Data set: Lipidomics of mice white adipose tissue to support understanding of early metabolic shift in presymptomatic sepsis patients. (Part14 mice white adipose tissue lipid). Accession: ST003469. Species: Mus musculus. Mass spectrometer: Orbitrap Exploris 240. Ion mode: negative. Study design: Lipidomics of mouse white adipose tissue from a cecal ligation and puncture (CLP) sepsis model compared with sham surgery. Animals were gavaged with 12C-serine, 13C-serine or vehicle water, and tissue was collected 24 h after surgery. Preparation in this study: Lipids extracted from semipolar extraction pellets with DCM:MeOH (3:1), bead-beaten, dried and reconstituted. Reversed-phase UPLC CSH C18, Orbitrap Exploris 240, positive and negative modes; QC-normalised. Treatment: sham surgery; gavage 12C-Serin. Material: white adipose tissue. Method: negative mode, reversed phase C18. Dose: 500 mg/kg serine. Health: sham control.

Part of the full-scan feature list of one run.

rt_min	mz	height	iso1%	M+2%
9.89	830.591	6.6e5	51	-
9.89	1035.985	6.5e5	-	-
9.89	978.018	5.7e5	-	-
9.89	1040.981	5.1e5	-	-
9.89	1062.061	3.5e5	64	58
9.89	976.020	3.2e5	-	-
9.89	1052.148	2.8e5	-	-
9.90	963.120	1.6e6	80	-
9.90	1037.121	9.7e5	98	86
9.90	992.076	8.3e5	-	-
9.91	977.152	1.0e6	83	69
9.91	980.011	3.4e5	-	-
9.93	1046.015	2.2e6	85	-
9.93	965.118	1.2e6	-	-
9.93	993.075	7.4e5	-	-
9.93	1041.980	3.4e5	-	-
9.95	1048.013	3.1e6	67	-
9.95	979.019	3.3e5	-	-
9.95	977.022	3.0e5	-	-
9.95	1020.021	2.8e5	63	52
9.96	1028.160	1.2e6	58	29
9.96	1037.983	1.1e6	-	-
9.96	1039.982	8.1e5	-	-
9.96	1036.986	6.6e5	-	-
9.97	1071.167	2.3e6	103	105
9.97	1088.148	3.7e5	-	-
9.98	1063.136	3.7e5	78	59
9.99	1139.154	3.3e5	114	93
9.99	1061.138	3.1e5	95	-
10.00	966.109	9.8e5	76	88
10.00	1198.029	4.8e5	79	-
10.00	1089.162	3.6e5	97	64
10.00	1113.135	2.7e5	86	85
10.01	976.132	3.6e5	-	-
10.01	1162.054	3.5e5	70	-
10.01	949.174	3.2e5	-	-
10.01	1134.059	2.7e5	68	-
10.01	1160.054	2.7e5	104	-
10.03	958.071	6.5e5	76	-
10.03	956.072	5.1e5	89	-
